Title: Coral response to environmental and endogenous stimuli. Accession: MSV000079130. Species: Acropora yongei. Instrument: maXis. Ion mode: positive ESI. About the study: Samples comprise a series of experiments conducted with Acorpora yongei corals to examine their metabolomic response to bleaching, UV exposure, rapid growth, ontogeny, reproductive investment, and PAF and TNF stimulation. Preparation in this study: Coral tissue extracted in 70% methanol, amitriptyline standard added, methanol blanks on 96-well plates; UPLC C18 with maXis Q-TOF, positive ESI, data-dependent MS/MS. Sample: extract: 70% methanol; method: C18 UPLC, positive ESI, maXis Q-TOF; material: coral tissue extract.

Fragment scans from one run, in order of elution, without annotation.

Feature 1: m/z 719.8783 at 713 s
STRONG (15-100%): m/z 226.9516 / 243.9438 / 336.9209 / 378.9143 / 430.9089 / 717.5674
WEAK (0-15%): m/z 158.9644 / 200.9511 / 242.9307 / 244.9820 / 265.9580 / 270.9748 / 283.2204 / 310.9329 / 362.9353 / 379.9109 / 536.7949 / 692.8503

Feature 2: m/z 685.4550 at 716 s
STRONG (15-100%): m/z 150.1221 / 158.9610 / 226.9500 / 243.9408 / 260.9504 / 272.0481 / 279.0250 / 352.8934 / 434.8899 / 469.9315 / 498.9063 / 528.2189 / 530.8558 / 544.8693 / 566.8983 / 626.5504 / 682.6105 / 683.4282

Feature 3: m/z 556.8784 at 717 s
STRONG (15-100%): m/z 158.9663 / 200.9495 / 216.9255 / 226.9511 / 298.9112
WEAK (0-15%): m/z 131.9904 / 157.1198 / 162.9302 / 189.0637 / 197.9666 / 209.1185 / 217.0815 / 227.8861 / 228.7822 / 291.1520 / 308.8964 / 353.0135 / 434.8997

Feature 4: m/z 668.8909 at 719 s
STRONG (15-100%): m/z 158.9630 / 200.2581 / 226.9505 / 362.9285 / 430.9049 / 486.8054 / 498.9065
WEAK (0-15%): m/z 227.9524 / 243.9410 / 265.9705 / 268.2637 / 268.9323 / 270.9760 / 294.9323 / 431.8999 / 530.3438 / 556.8804 / 634.8782

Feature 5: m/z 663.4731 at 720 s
STRONG (15-100%): m/z 495.2649 / 496.2703 / 551.3325 / 552.3291 / 607.3860 / 608.3921 / 661.4741
WEAK (0-15%): m/z 128.0667 / 140.9588 / 200.9464 / 226.9503 / 243.9378 / 265.9597 / 362.9210 / 434.8951 / 517.2940 / 556.9068 / 598.4238

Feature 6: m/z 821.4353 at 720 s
STRONG (15-100%): m/z 685.4303 / 686.4352 / 687.4354
WEAK (0-15%): m/z 161.1137 / 197.0826 / 226.9538 / 265.9570 / 284.9302 / 344.8476 / 349.2653 / 375.9441 / 420.8863 / 430.9153 / 503.8798 / 533.9383 / 552.7722 / 659.5587 / 734.8287

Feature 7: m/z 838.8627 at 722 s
STRONG (15-100%): m/z 173.0788 / 226.9512 / 294.9377 / 362.9262 / 430.9147 / 498.9071
WEAK (0-15%): m/z 158.9650 / 174.0833 / 175.1231 / 227.9647 / 265.9666 / 363.9264 / 431.9292 / 432.9338 / 499.8910 / 566.8868 / 677.8456 / 702.8869

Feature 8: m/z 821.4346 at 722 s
STRONG (15-100%): m/z 138.1124 / 200.9490 / 226.9508 / 227.9467 / 270.9833 / 284.9077 / 336.9286 / 410.8620 / 443.3248 / 479.0482 / 480.8764 / 685.4343 / 686.4377 / 687.5070 / 707.6224
WEAK (0-15%): m/z 216.9235 / 414.8666 / 605.9026

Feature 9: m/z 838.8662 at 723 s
STRONG (15-100%): m/z 158.9633 / 173.0771 / 226.9510 / 362.9261 / 430.9142 / 498.9097
WEAK (0-15%): m/z 129.9819 / 174.0831 / 226.9834 / 289.1427 / 294.9399 / 363.9442 / 369.2078 / 431.9175 / 432.9691 / 566.8964 / 634.8929 / 702.8875

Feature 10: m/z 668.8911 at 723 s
STRONG (15-100%): m/z 135.0031 / 158.9671 / 192.0754 / 226.9527 / 270.9770 / 294.9596 / 362.9251 / 363.9364 / 370.8616 / 397.2226 / 430.9209 / 465.9411 / 530.8654 / 592.8358 / 599.5709 / 634.8776 / 666.7877
WEAK (0-15%): m/z 200.9493

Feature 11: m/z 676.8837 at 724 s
STRONG (15-100%): m/z 135.0018 / 158.9664 / 200.9536 / 226.9536 / 243.9369 / 270.9805 / 336.9290 / 354.9149 / 362.9269 / 404.9259 / 446.9167 / 615.5657
WEAK (0-15%): m/z 201.9501 / 329.1439 / 451.2996 / 475.3557 / 539.1524 / 543.3519

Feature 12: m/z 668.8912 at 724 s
STRONG (15-100%): m/z 158.9658 / 226.9522 / 294.9409 / 311.9250 / 362.9254 / 404.9089 / 420.8902 / 430.9216 / 462.8812 / 498.9029
WEAK (0-15%): m/z 270.9756 / 367.0789 / 396.9114 / 428.3498 / 431.9119 / 501.8582 / 566.8918 / 583.8745

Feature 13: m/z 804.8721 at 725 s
STRONG (15-100%): m/z 135.0501 / 158.9649 / 223.1717 / 226.9534 / 244.9326 / 259.9219 / 294.9447 / 317.1629 / 362.9272 / 419.0304 / 430.9138 / 441.2138 / 577.1374
WEAK (0-15%): m/z 399.0633 / 401.9269 / 420.8983 / 463.8794 / 566.8885

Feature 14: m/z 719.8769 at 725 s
STRONG (15-100%): m/z 226.9523 / 294.9402 / 310.9325 / 336.9252 / 352.9043 / 362.9332 / 556.8556 / 663.4550
WEAK (0-15%): m/z 200.9533 / 216.9162 / 311.9918 / 378.9229 / 380.9458 / 433.3690 / 473.8945 / 547.2929 / 598.8822 / 615.7731

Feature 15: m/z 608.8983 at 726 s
STRONG (15-100%): m/z 129.9853 / 200.9506 / 226.9523 / 243.9324 / 249.1414 / 250.1099 / 265.9677 / 270.9778 / 336.9310 / 420.8836
WEAK (0-15%): m/z 151.1409 / 158.9644 / 163.1135 / 268.9399 / 282.2801 / 340.8965 / 453.1082 / 574.3309

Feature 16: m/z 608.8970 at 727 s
STRONG (15-100%): m/z 158.9605 / 200.9510 / 226.9496 / 265.9633 / 270.9728 / 606.3854
WEAK (0-15%): m/z 135.0013 / 197.0823 / 201.9582 / 216.1288 / 329.0173 / 332.8949 / 336.9187 / 339.0415 / 353.1881 / 380.8909 / 388.8478 / 576.8678

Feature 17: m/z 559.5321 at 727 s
STRONG (15-100%): m/z 120.9870 / 135.0023 / 140.9585 / 158.9587 / 165.0143 / 173.0137 / 200.8579 / 200.9566 / 216.9186 / 218.9243 / 226.9468 / 228.9531 / 287.0533 / 298.9135 / 310.9274 / 354.8545 / 357.2128 / 557.3470

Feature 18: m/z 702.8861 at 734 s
STRONG (15-100%): m/z 226.9524 / 294.9410 / 362.9254
WEAK (0-15%): m/z 158.9633 / 227.9599 / 228.9576 / 364.9259 / 430.9120 / 498.9092 / 566.8720 / 627.9240

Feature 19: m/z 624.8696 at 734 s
STRONG (15-100%): m/z 158.9615 / 200.9519 / 216.9208 / 226.9516 / 230.9253 / 265.9641 / 314.1453
WEAK (0-15%): m/z 135.0008 / 175.9565 / 263.1327 / 352.8951 / 352.9213 / 366.9077 / 404.9189 / 559.5095 / 571.4781 / 606.8099 / 622.3935

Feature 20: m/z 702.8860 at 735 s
STRONG (15-100%): m/z 226.9519 / 362.9251
WEAK (0-15%): m/z 158.9621 / 227.9561 / 294.9370 / 362.8889 / 430.9153 / 431.9106

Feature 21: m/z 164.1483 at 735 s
STRONG (15-100%): m/z 120.0805 / 134.0946 / 135.1034 / 148.1120 / 149.1203
WEAK (0-15%): m/z 73.9613 / 95.0644 / 105.0713 / 106.0589 / 121.0905 / 124.0738 / 131.0730 / 132.0843 / 135.1323 / 136.1069 / 146.0994 / 147.0873 / 150.0955

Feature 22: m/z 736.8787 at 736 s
STRONG (15-100%): m/z 158.9650 / 226.9510 / 250.1976 / 362.9323 / 378.8986 / 430.9122 / 465.2251 / 498.9061
WEAK (0-15%): m/z 198.9621 / 208.9432 / 227.9613 / 250.1504 / 253.1116 / 265.9708 / 425.9978 / 462.8862 / 466.2192 / 583.8988

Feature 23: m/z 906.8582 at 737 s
STRONG (15-100%): m/z 226.9527 / 294.9385 / 323.9586 / 362.9257 / 391.1363 / 430.9186 / 498.9031 / 499.9127 / 566.8807 / 567.9132 / 634.8751 / 635.8804 / 690.5402 / 702.8570 / 770.8592 / 771.8552 / 838.8239 / 842.3435

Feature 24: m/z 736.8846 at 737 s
STRONG (15-100%): m/z 158.9660 / 226.9489 / 270.9727 / 362.9274 / 363.9329 / 381.2908 / 430.9079 / 462.8857 / 498.9033 / 566.8789 / 702.8593
WEAK (0-15%): m/z 227.9490 / 401.9513 / 464.9647 / 490.8755 / 528.2650 / 600.8363 / 601.4755

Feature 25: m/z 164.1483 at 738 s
STRONG (15-100%): m/z 120.0805 / 134.0967 / 135.1042 / 148.1104 / 149.1189
WEAK (0-15%): m/z 103.0497 / 105.0579 / 106.0647 / 107.0698 / 107.0846 / 115.0557 / 119.0736 / 132.0804 / 133.0759 / 135.1584 / 136.1106 / 137.1136 / 146.0977

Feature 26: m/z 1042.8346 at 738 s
STRONG (15-100%): m/z 158.9683 / 226.9505 / 294.9318 / 362.9262 / 430.9146 / 498.9077 / 566.8921 / 568.8987 / 634.8799 / 636.9089 / 676.8791 / 699.8057 / 702.8687 / 770.8540 / 772.8559 / 838.8108 / 927.0684 / 964.8084

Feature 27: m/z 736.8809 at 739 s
STRONG (15-100%): m/z 158.9654 / 226.9548 / 294.9365 / 362.9289 / 367.1274 / 381.2935 / 391.3000 / 420.9012 / 430.9211 / 543.9164 / 566.8895 / 567.8929 / 582.8824 / 702.8562
WEAK (0-15%): m/z 200.9527 / 294.1804 / 365.1357 / 553.3091

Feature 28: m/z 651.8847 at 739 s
STRONG (15-100%): m/z 107.9658 / 123.0391 / 156.1766 / 158.9639 / 226.9513 / 242.9202 / 242.9581 / 243.9379 / 270.9802 / 294.9431 / 310.9196 / 311.0179 / 362.9463 / 364.9304 / 394.1040 / 401.9497 / 430.9102 / 649.4485

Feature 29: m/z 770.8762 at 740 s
STRONG (15-100%): m/z 226.9523 / 294.9399 / 362.9285 / 430.9170
WEAK (0-15%): m/z 158.9631 / 199.0782 / 200.9517 / 211.1421 / 216.9285 / 227.9570 / 363.0747 / 363.9359 / 422.8757 / 432.9164 / 498.8962 / 521.4611 / 566.8924 / 567.8963

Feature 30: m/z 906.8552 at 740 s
STRONG (15-100%): m/z 226.9512 / 227.9595 / 362.9279 / 430.9174 / 498.9032 / 566.8896 / 702.8694
WEAK (0-15%): m/z 158.9685 / 161.0163 / 401.9299 / 431.9242 / 432.9349 / 447.9031 / 570.8754 / 634.8763 / 634.8831 / 774.8026 / 837.3081

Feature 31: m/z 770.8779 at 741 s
STRONG (15-100%): m/z 226.9527 / 294.9420 / 362.9283 / 430.9154
WEAK (0-15%): m/z 135.0087 / 158.9667 / 227.9530 / 228.9550 / 243.9528 / 364.0050 / 431.9162 / 432.9554 / 498.9054 / 529.4421 / 566.8804 / 634.8769 / 672.8081 / 708.8352

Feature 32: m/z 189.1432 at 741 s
STRONG (15-100%): m/z 134.0984 / 148.1115 / 149.1200 / 150.1276 / 159.0923 / 160.1101
WEAK (0-15%): m/z 91.0492 / 102.0445 / 106.0701 / 135.0989 / 147.1032 / 149.9092 / 157.0814 / 158.0928 / 161.1129 / 172.1114 / 173.1022 / 189.1405

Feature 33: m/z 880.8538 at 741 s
STRONG (15-100%): m/z 158.9643 / 226.9563 / 249.1527 / 263.1311 / 270.9780 / 336.9247 / 401.9554 / 404.9084 / 406.9384 / 430.9207 / 436.9816 / 469.9285 / 472.9042 / 498.9120 / 537.9176 / 540.8849 / 608.8774 / 634.8865

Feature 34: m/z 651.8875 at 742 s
STRONG (15-100%): m/z 159.9731 / 200.9451 / 226.9542 / 242.9219 / 309.1618 / 380.0535 / 421.9244 / 430.9122 / 472.8997
WEAK (0-15%): m/z 158.9639 / 230.9661 / 247.0900 / 294.9434 / 336.9247 / 340.9101 / 378.9114 / 404.9015 / 420.8989

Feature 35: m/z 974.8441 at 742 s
STRONG (15-100%): m/z 158.9662 / 226.9523 / 227.9587 / 362.9300 / 430.9184 / 498.9067 / 514.8851 / 566.8975 / 634.8798 / 702.8803 / 906.8419
WEAK (0-15%): m/z 90.9732 / 270.9820 / 358.9988 / 435.2318 / 499.9085 / 635.9160 / 906.9497

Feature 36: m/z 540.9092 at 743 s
STRONG (15-100%): m/z 158.9655 / 184.8910 / 200.9545 / 270.9885 / 407.1191 / 475.3259
WEAK (0-15%): m/z 90.9770 / 129.9877 / 135.0036 / 202.9928 / 203.0665 / 204.0604 / 226.9641 / 230.9237 / 265.9829 / 399.2149 / 425.2339 / 507.2726

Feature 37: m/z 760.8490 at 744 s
STRONG (15-100%): m/z 135.0123 / 158.9627 / 191.1083 / 216.9264 / 218.9215 / 226.9498 / 286.9099 / 336.9309 / 350.9273 / 352.8996 / 353.0630 / 353.9044 / 362.9377 / 382.8649 / 430.9163 / 529.0536 / 540.8928 / 583.8854

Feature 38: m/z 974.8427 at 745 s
STRONG (15-100%): m/z 226.9514 / 294.9436 / 362.9264 / 430.9146 / 498.9002 / 566.8926 / 634.8828 / 702.8579 / 770.8566
WEAK (0-15%): m/z 158.9629 / 159.0390 / 435.3149 / 568.8958 / 577.3431 / 625.8491 / 703.8691 / 706.8900 / 838.8326

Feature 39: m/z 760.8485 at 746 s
STRONG (15-100%): m/z 135.0011 / 176.0854 / 200.9608 / 216.9239 / 226.9509 / 235.0437 / 294.9377 / 336.9271 / 352.9009 / 354.8895 / 362.9312 / 420.8879 / 425.1396 / 430.9127 / 472.9077 / 473.8950 / 488.8713 / 652.8656

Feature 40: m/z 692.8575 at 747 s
STRONG (15-100%): m/z 129.9861 / 158.9637 / 200.9500 / 216.9212 / 226.9529 / 270.9762 / 294.9420 / 336.9257 / 362.9252 / 489.2062
WEAK (0-15%): m/z 201.0504 / 352.8972 / 404.9017 / 422.8653 / 548.8727 / 571.8618 / 573.8672 / 645.4979

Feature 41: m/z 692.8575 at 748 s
STRONG (15-100%): m/z 158.9586 / 216.9231 / 218.9177 / 226.9522 / 228.9671 / 242.9456 / 260.9424 / 270.9808 / 275.8941 / 336.9134 / 336.9391 / 354.8928 / 362.9282 / 420.8914 / 430.9267 / 436.8839 / 484.1332 / 690.5218

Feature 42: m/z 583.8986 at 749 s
STRONG (15-100%): m/z 107.9704 / 132.9875 / 158.9635 / 165.0539 / 200.9477 / 226.9530 / 243.9446 / 294.9384 / 310.9228 / 395.2820 / 581.3629
WEAK (0-15%): m/z 106.9466 / 264.1379 / 328.8972 / 329.2365 / 435.6615 / 541.3290 / 547.4724

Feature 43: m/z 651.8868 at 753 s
STRONG (15-100%): m/z 159.9662 / 200.9505 / 216.9345 / 226.9496 / 242.9161 / 242.9407 / 243.9407 / 324.8257 / 425.7750 / 515.7783
WEAK (0-15%): m/z 158.9646 / 243.2728 / 310.9266 / 311.0051 / 379.1921 / 443.7589 / 537.2816 / 540.9229

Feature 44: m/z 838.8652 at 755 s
STRONG (15-100%): m/z 226.9520 / 294.9370 / 362.9258 / 430.9145 / 498.9030
WEAK (0-15%): m/z 158.9637 / 223.0869 / 247.1942 / 353.0999 / 432.9183 / 460.3849 / 475.0268 / 490.8674 / 566.8889 / 630.8983 / 634.8871 / 668.8486 / 770.8569

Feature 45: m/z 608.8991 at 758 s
STRONG (15-100%): m/z 158.9821 / 177.1417 / 200.9753 / 201.9739 / 226.9738 / 265.9864 / 268.9881 / 271.0078 / 298.9551 / 336.9660 / 338.9959 / 362.9734 / 381.2180 / 399.2632 / 404.9586 / 430.9702 / 439.1878 / 606.9633

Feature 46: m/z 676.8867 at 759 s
STRONG (15-100%): m/z 158.9783 / 200.9742 / 226.9762 / 227.9857 / 252.2992 / 265.9911 / 305.1726 / 336.9683 / 404.9599 / 405.9880 / 438.9273 / 446.9402 / 472.9528 / 473.9672 / 515.5723
WEAK (0-15%): m/z 539.9824 / 605.1094 / 659.7328

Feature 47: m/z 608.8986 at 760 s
STRONG (15-100%): m/z 200.9746 / 226.9789 / 265.9935 / 336.9680 / 337.0070 / 404.9600 / 447.9648
WEAK (0-15%): m/z 136.0169 / 198.9794 / 268.9700 / 271.0105 / 323.2122 / 338.9815 / 355.0955 / 362.9688 / 393.3301 / 401.9929 / 518.7315

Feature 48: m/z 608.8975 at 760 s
STRONG (15-100%): m/z 200.9529 / 226.9548 / 265.9640 / 270.9799 / 336.9274
WEAK (0-15%): m/z 90.9787 / 132.9903 / 135.0045 / 158.9660 / 201.9536 / 227.9538 / 268.9473 / 310.9236 / 362.9244 / 373.2238 / 539.3180 / 576.4913 / 607.3867

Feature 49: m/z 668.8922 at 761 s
STRONG (15-100%): m/z 90.0736 / 158.9673 / 226.9542 / 270.9806 / 294.9389 / 362.9218 / 363.9242 / 420.8814 / 430.9170 / 438.2002 / 498.8913 / 565.4445 / 566.8912 / 600.8799 / 627.5073 / 634.8798 / 643.6019 / 649.5891

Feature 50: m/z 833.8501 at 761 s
STRONG (15-100%): m/z 173.0783 / 226.9495 / 244.9198 / 265.9595 / 270.9967 / 294.9374 / 336.9229 / 348.9891 / 362.9301 / 412.8522 / 430.9162 / 507.1277 / 516.9269 / 557.8791 / 566.9172 / 567.8795 / 724.8663 / 770.8611

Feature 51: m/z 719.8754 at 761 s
STRONG (15-100%): m/z 226.9519 / 242.9262 / 243.9397 / 244.9756 / 265.9675 / 336.9269 / 362.9357 / 394.8952 / 401.9371 / 430.9239 / 435.8952 / 447.0953 / 447.1945 / 464.8694 / 465.2171 / 472.9022 / 484.9007 / 649.7768

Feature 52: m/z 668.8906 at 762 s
STRONG (15-100%): m/z 158.9646 / 200.9609 / 226.9524 / 258.9592 / 265.9588 / 294.9492 / 354.8984 / 362.9281 / 391.1302 / 394.8852 / 430.9194 / 465.2134 / 465.3232 / 472.9183 / 535.0269 / 561.8708 / 566.8983 / 582.9011

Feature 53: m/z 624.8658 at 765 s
STRONG (15-100%): m/z 158.9622 / 200.9545 / 201.0546 / 216.9227 / 218.9198 / 226.9525 / 248.9604 / 265.9575 / 285.0702 / 337.9391 / 340.3578 / 353.9268 / 368.8994 / 404.9283 / 406.8890 / 423.1668 / 429.2187 / 520.5803

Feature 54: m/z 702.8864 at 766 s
STRONG (15-100%): m/z 226.9524 / 362.9295 / 430.9187
WEAK (0-15%): m/z 158.9665 / 227.9547 / 228.9631 / 294.9438 / 295.9455 / 363.9297 / 630.8133 / 699.9468

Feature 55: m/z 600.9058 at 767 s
STRONG (15-100%): m/z 158.9601 / 226.9535 / 321.1737 / 362.9316 / 430.9202 / 498.8983
WEAK (0-15%): m/z 135.0039 / 239.0844 / 294.9366 / 295.9352 / 336.9163 / 354.9001 / 375.9285 / 400.9104 / 445.8876 / 566.8804 / 598.9459 / 599.3228

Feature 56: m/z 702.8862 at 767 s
STRONG (15-100%): m/z 226.9506 / 294.9388 / 362.9274
WEAK (0-15%): m/z 158.9633 / 227.9563 / 308.9214 / 349.1955 / 363.9275 / 365.2713 / 430.9163 / 498.9010

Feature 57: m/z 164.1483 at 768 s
STRONG (15-100%): m/z 134.0958 / 135.1034 / 148.1113 / 149.1199
WEAK (0-15%): m/z 91.0504 / 94.0640 / 104.0498 / 105.9013 / 107.0737 / 119.0645 / 120.0796 / 121.0905 / 132.0846 / 133.0698 / 134.0726 / 136.0803 / 136.1080 / 150.1214

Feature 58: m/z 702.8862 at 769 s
STRONG (15-100%): m/z 158.9625 / 226.9510 / 362.9239
WEAK (0-15%): m/z 200.9641 / 227.9522 / 243.9443 / 294.9412 / 329.2532 / 363.9277 / 364.9297 / 430.9128

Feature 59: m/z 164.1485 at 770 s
STRONG (15-100%): m/z 134.0957 / 135.1042
WEAK (0-15%): m/z 93.0748 / 103.0537 / 104.0498 / 106.0604 / 107.0761 / 108.0799 / 119.0541 / 120.0804 / 121.0920 / 132.0820 / 136.1082 / 136.9155 / 147.0977 / 148.1094 / 149.1218 / 150.1206

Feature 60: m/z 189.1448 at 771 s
STRONG (15-100%): m/z 107.0846 / 134.0952 / 135.1190 / 149.1198 / 174.1129
WEAK (0-15%): m/z 91.0545 / 108.9004 / 118.0659 / 122.9353 / 130.9616 / 132.0780 / 133.0817 / 135.1016 / 146.0880 / 150.1187 / 158.1050 / 159.0919

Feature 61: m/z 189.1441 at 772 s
STRONG (15-100%): m/z 134.0950 / 149.1189 / 174.1104
WEAK (0-15%): m/z 91.0522 / 119.0749 / 121.9636 / 131.0617 / 135.0977 / 135.8621 / 146.0947 / 147.1019 / 148.1077 / 151.0627 / 159.0921 / 160.0968 / 160.1050 / 171.0879 / 173.1003

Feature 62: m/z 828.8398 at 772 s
STRONG (15-100%): m/z 158.9604 / 219.0567 / 226.9503 / 352.8947 / 354.9010 / 362.9199 / 430.9088
WEAK (0-15%): m/z 207.0375 / 251.1525 / 294.9381 / 369.0847 / 404.9122 / 420.8865 / 472.8952 / 490.9425 / 609.8322 / 626.8411 / 676.8452

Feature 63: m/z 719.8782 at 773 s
STRONG (15-100%): m/z 158.9613 / 200.9506 / 226.9498 / 242.9235 / 243.9394 / 265.9615 / 294.9433 / 330.9710 / 362.9260 / 378.9066 / 447.9045 / 550.7864 / 604.4576
WEAK (0-15%): m/z 197.0746 / 311.9307 / 328.8888 / 451.9645 / 613.3167

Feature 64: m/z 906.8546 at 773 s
STRONG (15-100%): m/z 226.9506 / 294.9369 / 362.9300 / 430.9144 / 498.9036 / 566.8942 / 567.8978 / 634.8744
WEAK (0-15%): m/z 192.0181 / 227.9476 / 265.9579 / 282.9604 / 289.1877 / 430.9810 / 432.9157 / 499.9062 / 702.8515 / 770.8696

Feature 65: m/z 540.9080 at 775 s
STRONG (15-100%): m/z 200.9533 / 226.9533
WEAK (0-15%): m/z 107.9663 / 108.9509 / 129.9936 / 185.9860 / 201.9565 / 202.9532 / 215.0299 / 230.9480 / 242.9437 / 265.9597 / 270.9899 / 311.1844 / 413.2702 / 421.1441 / 538.4374 / 539.2181

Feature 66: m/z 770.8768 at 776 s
STRONG (15-100%): m/z 158.9633 / 226.9521 / 362.9287 / 430.9146
WEAK (0-15%): m/z 227.9574 / 228.9566 / 265.9604 / 294.9401 / 363.9321 / 364.9265 / 431.9198 / 498.8991 / 566.9042

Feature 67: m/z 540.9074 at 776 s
STRONG (15-100%): m/z 129.9844 / 135.0080 / 200.9530 / 202.9952 / 226.9558
WEAK (0-15%): m/z 158.9637 / 181.0888 / 201.9536 / 227.9503 / 230.7593 / 234.1669 / 270.9783 / 339.1616 / 380.9406 / 398.8831 / 498.2828 / 503.8112 / 538.3652

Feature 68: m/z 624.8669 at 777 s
STRONG (15-100%): m/z 158.9668 / 216.9234 / 217.9425 / 218.9179 / 226.9536 / 227.9524 / 270.9709 / 284.9352 / 352.9041 / 366.9240 / 399.8853 / 502.8825
WEAK (0-15%): m/z 217.0532 / 362.9218 / 367.9055 / 398.1639 / 591.8486 / 622.4561

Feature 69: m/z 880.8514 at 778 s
STRONG (15-100%): m/z 184.1054 / 226.9501 / 242.9228 / 270.9828 / 336.9147 / 353.9155 / 362.9229 / 430.9164 / 469.9252 / 473.9082 / 476.9414 / 541.8985 / 566.8881 / 608.8762 / 609.9744 / 702.8698 / 709.7986 / 744.8403

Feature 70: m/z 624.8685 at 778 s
STRONG (15-100%): m/z 200.9471 / 216.9225 / 218.9191 / 226.9502 / 404.9179
WEAK (0-15%): m/z 140.9590 / 202.9569 / 227.0398 / 228.9570 / 232.9290 / 283.0994 / 298.9084 / 311.2867 / 352.8971 / 362.9223 / 366.1387 / 434.8826 / 544.2991

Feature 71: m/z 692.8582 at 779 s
STRONG (15-100%): m/z 158.9650 / 216.9216 / 226.9509 / 336.9215 / 338.9629 / 352.8982 / 354.8987 / 362.9203 / 420.8849 / 422.8890 / 430.9113 / 472.9069 / 488.8707 / 490.8736 / 556.8605 / 608.8647 / 634.8669 / 690.1567

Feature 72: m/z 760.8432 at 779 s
STRONG (15-100%): m/z 158.9626 / 197.9719 / 200.9514 / 216.9228 / 218.9383 / 226.9506 / 286.9189 / 294.9337 / 336.9256 / 353.0317 / 354.8914 / 362.9263 / 379.1961 / 420.8907 / 422.8819 / 430.9099 / 660.8571
WEAK (0-15%): m/z 402.9330

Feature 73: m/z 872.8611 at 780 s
STRONG (15-100%): m/z 216.9242 / 226.9513 / 294.9400 / 362.9287 / 363.9256 / 430.9174 / 498.9061 / 500.9006 / 598.8726 / 676.9068
WEAK (0-15%): m/z 158.9624 / 227.9517 / 341.1494 / 353.0810 / 600.8564 / 620.0178 / 702.8693 / 793.3577

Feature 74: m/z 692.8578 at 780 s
STRONG (15-100%): m/z 158.9652 / 200.9505 / 216.9246 / 218.9171 / 226.9508 / 336.9297 / 352.8953 / 352.9372 / 353.9139 / 362.9275 / 404.9184 / 413.1812 / 422.8817 / 471.9173 / 472.9078 / 478.8469 / 498.9027 / 540.7436
